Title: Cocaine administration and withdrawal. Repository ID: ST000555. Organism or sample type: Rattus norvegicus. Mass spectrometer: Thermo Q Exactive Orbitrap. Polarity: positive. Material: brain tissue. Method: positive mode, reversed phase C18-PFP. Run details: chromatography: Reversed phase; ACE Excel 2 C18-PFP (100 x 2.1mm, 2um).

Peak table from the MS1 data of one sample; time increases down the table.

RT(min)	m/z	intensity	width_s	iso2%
0.53	146.2	8.6e5	4	-
0.55	121.1	2.1e5	4	-
0.56	105.1	1.3e6	4	-
0.56	149.0	2.0e5	4	-
0.56	123.0	7.1e6	4	14
0.56	150.9	3.3e6	4	18
0.56	136.9	2.0e6	4	-
0.56	218.8	1.3e6	4	-
0.56	166.9	7.1e5	4	-
0.56	119.0	6.7e5	4	-
0.56	138.1	4.9e5	4	-
0.56	133.0	4.7e5	3	29
0.56	220.9	4.6e5	4	-
0.56	232.8	4.5e5	4	-
0.56	89.2	4.2e5	3	-
0.56	178.9	2.6e5	4	-
0.56	234.0	2.6e5	3	-
0.57	103.3	1.1e6	3	-
0.57	164.8	9.1e5	4	-
0.57	139.0	7.2e5	4	-
0.57	166.1	4.1e5	4	-
0.57	219.9	3.9e5	4	-
0.57	234.8	2.6e5	4	17
0.57	180.9	1.8e5	4	-
0.57	246.8	1.4e5	4	-
0.58	251.2	1.4e5	3	13
0.58	265.2	1.4e5	3	-
0.59	147.1	1.7e6	2	-
0.62	562.6	1.6e5	3	-
0.63	107.1	5.5e5	3	-
0.63	191.0	5.1e5	3	15
0.63	168.9	5.0e5	3	-
0.63	207.0	3.0e5	3	-
0.63	274.9	3.0e5	2	-
0.63	258.9	2.4e5	2	-
0.63	342.8	2.3e5	2	-
0.63	494.7	1.9e5	2	-
0.63	326.8	1.8e5	2	-
0.63	426.7	1.7e5	2	-
0.63	578.6	1.6e5	2	-
0.63	290.9	1.6e5	2	-
0.63	410.8	1.5e5	2	-
0.63	243.0	1.5e5	2	-
0.63	358.8	1.4e5	2	-
0.64	213.2	5.0e5	2	-
0.64	194.1	2.3e5	2	-
0.64	197.2	1.8e5	1	-
0.64	189.2	1.8e5	3	-
0.64	296.9	1.4e5	2	-
0.65	175.2	9.2e6	2	1
0.65	156.2	1.4e6	2	-
0.65	222.1	7.2e5	2	-
0.65	206.1	3.4e5	2	-
0.65	164.1	2.9e5	2	-
0.65	329.8	2.7e5	1	-
0.65	180.1	1.7e5	2	-
0.65	104.2	1.9e6	1	-
0.65	170.2	6.5e5	2	-
0.65	106.2	6.4e5	1	-
0.65	133.2	5.8e5	1	-
0.66	90.1	5.7e6	2	-
0.66	142.1	4.9e5	2	-
0.66	126.2	3.2e5	2	-
0.66	398.9	2.2e5	1	-
0.66	308.9	1.7e5	1	-
0.66	184.1	1.1e7	2	1
0.66	147.1	4.8e6	2	-
0.67	120.2	8.5e5	2	-
0.67	216.1	8.5e5	3	-
0.67	132.2	4.2e5	2	-
0.67	277.1	1.6e5	2	-
0.68	258.1	6.6e6	2	-
0.68	162.2	5.1e6	2	-
0.68	306.8	1.3e5	2	-
0.68	148.1	5.2e6	2	2
0.68	334.8	4.0e5	1	-
0.69	198.1	9.6e5	3	-
0.69	170.1	5.6e5	3	-
0.69	327.7	2.3e5	2	-
0.69	357.0	2.0e5	3	-
0.69	202.0	1.6e5	3	-
0.69	121.2	5.7e5	2	-
0.69	285.2	2.7e5	2	-
0.69	248.1	2.6e5	2	-
0.69	350.0	2.4e5	2	-
0.69	241.1	1.9e5	2	8
0.69	260.1	1.6e5	4	-
0.69	343.8	1.5e5	2	20
0.69	332.0	1.5e5	2	-
0.69	342.9	1.4e5	5	-
0.69	356.1	1.3e5	3	-
0.70	166.1	3.5e6	2	6
0.70	286.0	8.4e5	2	8
0.70	205.2	4.3e5	4	-
0.70	169.2	4.1e5	3	-
0.71	278.9	6.4e5	3	-
0.71	197.0	2.5e5	2	-
0.71	214.1	2.3e5	2	-
0.71	294.9	1.8e5	3	-
0.71	179.1	1.5e5	3	-
0.71	194.9	1.4e5	5	-
0.72	146.2	9.4e5	2	-
0.72	440.8	3.8e5	2	-
0.72	304.2	2.6e5	2	-
0.72	99.1	1.5e5	3	-
0.72	173.1	1.4e5	3	-
0.73	222.0	1.6e6	5	-
0.73	153.0	6.5e5	2	-
0.73	127.1	4.2e5	2	11
0.73	191.1	3.3e5	2	8
0.73	782.7	2.5e5	2	-
0.73	310.1	2.0e5	2	-
0.73	301.9	2.0e5	3	-
0.74	93.1	1.7e7	6	1
0.74	111.0	1.4e6	6	2
0.74	124.9	1.1e6	5	-
0.74	360.0	6.1e5	3	-
0.74	684.8	3.8e5	2	10
0.74	196.0	2.1e5	2	-
0.74	324.9	2.0e5	3	-
0.74	175.1	2.0e5	2	-
0.74	185.0	2.3e6	3	-
0.74	104.2	2.3e6	2	-
0.74	203.2	2.3e6	2	-
0.74	110.2	1.5e6	6	-
0.74	701.7	3.0e5	2	12
0.74	124.3	2.7e5	5	-
0.74	328.1	2.0e5	2	-
0.75	207.9	3.7e5	3	-
0.75	207.1	1.8e5	4	-
0.75	116.1	3.1e7	2	1
0.75	231.0	1.8e6	2	2
0.75	207.7	6.7e5	2	-
0.75	230.3	4.3e5	1	-
0.75	176.0	2.2e5	2	-
0.75	458.0	2.2e5	2	-
0.75	223.1	1.8e5	6	-
0.76	336.9	7.3e5	2	-
0.76	239.2	1.5e5	2	-
0.77	442.8	1.8e5	2	-
0.77	161.2	1.9e5	3	-
0.79	198.0	3.3e5	2	-
0.79	266.1	1.4e5	2	-
0.79	235.2	1.3e5	2	-
0.81	272.0	1.6e6	2	2
0.81	508.8	6.6e5	2	5
0.81	525.6	4.1e5	2	-
0.81	255.0	1.6e5	2	-
0.82	758.7	3.0e5	2	4
0.82	775.6	1.7e5	2	-
0.83	175.1	2.5e6	2	2
0.83	522.0	1.2e6	3	5
0.83	504.7	3.5e5	2	-
0.83	486.8	2.7e5	3	-
0.83	678.8	1.4e5	2	-
0.84	168.1	2.0e5	2	-
0.86	295.1	2.6e5	2	11
0.87	255.1	2.0e6	2	2
0.89	150.1	1.3e6	2	3
0.89	198.1	1.4e5	3	-
0.90	683.9	1.2e6	2	8
0.90	666.9	1.1e6	2	7
0.90	666.2	2.6e5	3	-
0.92	278.1	6.7e5	3	3
0.93	160.2	4.5e5	2	9
0.95	434.0	1.7e5	3	-
0.95	136.1	1.7e5	2	-
0.95	174.1	2.5e5	2	-
0.95	666.2	1.5e5	2	-
0.96	684.0	9.2e5	2	8
0.96	666.9	8.1e5	2	6
0.97	154.1	1.6e5	2	-
0.97	784.0	6.5e5	2	8
0.98	118.1	1.7e7	2	1
0.98	234.8	6.0e5	2	-
0.98	177.9	1.3e5	3	-
1.00	487.0	1.6e5	3	-
1.00	146.2	1.4e6	2	-
1.00	244.1	5.4e5	2	-
1.04	130.2	4.9e5	2	-
1.04	845.3	1.6e5	2	-
1.05	113.1	2.1e5	2	-
1.05	189.2	3.8e5	2	-
1.07	845.9	1.2e6	4	11
1.07	828.8	1.1e6	4	10
1.07	828.2	2.8e5	2	-
1.09	256.1	1.5e5	2	-
1.09	170.1	7.3e6	2	1
1.09	204.1	7.1e5	2	3
1.09	338.8	1.4e5	1	-
1.10	998.0	5.0e5	2	6
1.11	130.2	3.6e5	2	-
1.12	169.1	1.4e6	3	-
1.12	336.8	6.2e5	3	-
1.12	504.4	3.9e5	2	-
1.12	672.2	3.1e5	2	-
1.12	176.1	2.8e5	2	-
1.12	124.1	1.4e6	2	-
1.13	153.1	2.3e7	2	4
1.13	304.8	1.8e5	2	-
